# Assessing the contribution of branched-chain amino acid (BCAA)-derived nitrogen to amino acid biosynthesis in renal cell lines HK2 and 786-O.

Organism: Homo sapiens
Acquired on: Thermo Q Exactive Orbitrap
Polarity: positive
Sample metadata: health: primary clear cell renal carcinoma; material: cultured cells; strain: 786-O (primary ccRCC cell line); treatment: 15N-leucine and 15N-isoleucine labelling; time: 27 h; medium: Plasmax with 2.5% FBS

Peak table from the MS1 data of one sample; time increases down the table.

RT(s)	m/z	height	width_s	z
852	660.818	1.7e5	8	-
852	714.891	1.4e5	13	-
852	405.198	1.3e5	39	-
852	170.128	9.6e4	62	-
852	157.097	9.1e4	198	-
852	297.915	8.4e4	45	-
853	151.032	1.7e5	46	-
853	150.037	9.8e4	39	-
853	712.645	8.2e4	14	-
854	372.064	1.2e5	60	-
854	711.641	1.1e5	12	-
854	341.879	1.0e5	88	-
854	716.552	9.6e4	12	-
855	243.157	3.1e5	10	-
855	207.158	1.3e5	180	-
855	131.117	9.3e4	13	-
855	270.147	8.4e4	27	-
855	238.179	7.5e4	21	-
857	707.076	1.7e5	16	-
857	165.113	8.3e4	99	-
857	97.039	8.0e4	167	-
857	145.979	7.7e4	45	-
857	244.117	7.6e4	28	-
858	618.071	1.8e5	14	-
858	139.049	1.6e5	5	-
858	714.723	1.3e5	27	-
858	90.055	8.1e4	34	-
859	115.086	6.6e5	18	-
859	212.084	2.1e5	196	-
859	235.168	7.7e4	190	-
861	131.117	9.3e4	44	-
862	134.094	5.5e5	16	-
862	150.127	8.1e4	196	-
862	116.083	8.0e4	14	-
863	255.096	2.9e5	18	-
863	117.067	2.0e5	14	-
863	80.049	1.0e5	37	-
863	712.932	9.8e4	9	-
863	715.552	9.3e4	17	-
865	618.195	1.9e5	17	-
865	139.050	1.6e5	15	-
865	125.090	7.8e4	151	-
866	217.949	1.6e5	42	-
866	189.134	1.3e5	15	-
866	180.101	9.1e4	204	-
866	111.044	8.7e4	32	-
867	98.984	7.9e5	21	-
867	483.990	2.4e5	28	-
867	152.128	1.0e5	41	-
867	712.075	1.0e5	15	-
867	114.055	9.3e4	193	-
867	210.169	8.1e4	210	-
867	340.845	8.0e4	17	-
867	191.127	7.7e4	184	-
868	284.888	1.3e5	40	-
868	247.226	9.3e4	41	-
868	707.503	8.1e4	5	-
870	212.127	1.0e5	46	-
870	212.063	9.6e4	19	-
871	714.639	1.4e5	13	-
871	621.940	1.2e5	13	-
871	156.101	1.1e5	31	-
872	706.649	9.3e4	36	-
874	712.217	1.0e5	27	-
874	233.149	8.4e4	8	-
874	290.185	8.2e4	126	-
875	175.143	2.3e5	13	-
875	306.869	1.0e5	64	-
877	618.444	1.1e5	16	-
877	711.357	1.1e5	18	-
879	132.076	6.9e5	5	-
879	162.112	2.3e5	7	-
879	258.109	1.9e5	9	-
879	338.265	7.5e4	35	-
880	171.148	7.0e5	462	1
880	213.159	1.0e5	169	-
881	275.102	1.2e5	50	-
883	216.066	5.3e5	120	-
883	112.050	5.0e5	5	-
883	323.071	4.8e5	8	-
883	344.057	4.0e5	12	-
883	304.065	1.7e5	9	-
883	139.049	1.5e5	10	-
883	555.144	1.2e5	7	-
883	232.039	8.2e4	52	-
883	212.081	7.9e4	82	-
883	463.145	7.8e4	35	-
884	715.968	1.6e5	8	-
884	619.318	1.4e5	12	-
885	236.072	2.4e5	53	-
885	618.196	1.3e5	39	-
885	617.820	1.2e5	20	-
885	146.081	1.0e5	189	-
885	144.065	8.4e4	159	-
885	619.444	8.1e4	14	-
887	98.984	8.2e5	5	-
887	216.631	3.0e5	14	-
887	158.165	1.7e5	162	-
887	233.149	8.5e4	163	-
887	166.107	7.7e4	8	-
888	275.207	1.4e5	20	-
890	618.944	2.1e5	8	-
890	707.219	2.0e5	5	-
890	618.568	1.8e5	29	-
890	226.179	8.2e4	158	-
890	170.139	7.9e4	120	-
892	98.984	9.0e5	22	-
892	166.049	8.3e4	117	-
893	188.175	4.7e5	44	-
893	621.939	1.0e5	6	-
894	239.931	1.8e5	96	-
894	706.934	1.1e5	18	-
894	134.081	8.7e4	160	-
896	173.081	1.2e5	158	-
896	237.195	1.2e5	118	-
896	170.096	1.0e5	162	-
898	612.180	8.5e4	24	-
900	238.897	1.7e5	127	-
900	715.886	1.4e5	13	-
900	111.055	1.1e5	42	-
904	618.818	1.5e5	22	-
904	91.054	9.5e4	158	-
904	707.078	9.4e4	10	-
904	428.035	9.4e4	14	-
904	130.966	9.0e4	44	-
904	134.117	7.8e4	162	-
905	139.050	1.4e5	14	-
908	218.109	9.7e4	194	-
910	198.112	1.1e5	160	-
911	326.987	8.6e4	159	-
913	98.984	8.8e5	25	-
913	132.076	8.1e5	8	-
913	344.033	4.4e5	164	-
913	332.998	4.0e5	164	-
913	128.070	3.7e5	30	-
913	84.080	3.6e5	10	-
913	169.094	2.7e5	16	-
913	258.109	1.3e5	6	-
913	109.064	1.1e5	160	-
913	164.136	1.0e5	165	-
913	191.102	7.6e4	12	-
914	358.199	3.8e5	10	1
914	212.086	1.7e5	155	-
914	707.363	1.3e5	18	-
914	173.091	1.1e5	159	-
915	256.174	7.9e4	95	-
917	621.567	1.1e5	25	-
917	570.455	8.4e4	153	-
918	129.102	2.1e5	18	-
918	707.219	1.6e5	18	-
918	715.885	8.1e4	17	-
919	715.804	1.2e5	14	-
923	618.071	1.1e5	18	-
923	215.023	9.5e4	162	-
924	716.053	1.6e5	22	-
924	523.996	1.5e5	62	-
924	155.106	1.0e5	204	-
924	212.064	7.9e4	12	-
926	123.040	7.8e5	160	-
926	711.215	1.1e5	21	-
927	250.987	8.7e4	146	-
928	125.071	1.4e5	160	-
928	155.046	8.7e4	194	-
928	188.957	7.6e4	188	-
930	212.105	1.8e5	164	-
930	142.122	1.5e5	104	-
930	710.644	1.5e5	32	-
930	707.076	1.1e5	45	-
930	199.179	9.9e4	205	-
930	327.027	9.2e4	162	-
931	149.023	7.8e5	411	-
931	124.041	1.1e5	100	-
931	197.153	8.1e4	163	-
932	139.050	1.5e5	16	-
932	244.153	8.0e4	186	-
932	716.136	7.8e4	9	-
933	621.440	1.2e5	7	-
933	617.821	9.2e4	10	2
935	145.097	1.1e5	160	-
936	217.106	6.6e5	164	-
936	706.649	9.2e4	8	-
936	327.023	7.7e4	22	-
938	98.984	8.0e5	5	-
939	260.879	1.8e5	138	-
939	166.064	1.3e5	191	-
939	706.222	1.2e5	21	-
940	172.132	1.3e5	159	-
940	710.501	1.2e5	5	-
940	187.143	8.6e4	159	-
941	136.075	8.0e5	160	-
941	252.162	3.0e5	14	-
941	618.818	1.4e5	34	-
945	617.946	1.1e5	52	-
945	125.096	8.1e4	159	-
946	98.984	8.3e5	9	-
946	139.111	8.7e4	162	-
946	189.123	8.4e4	122	-
948	164.066	8.2e5	159	1
948	141.050	2.2e5	189	-
948	100.039	1.1e5	196	-
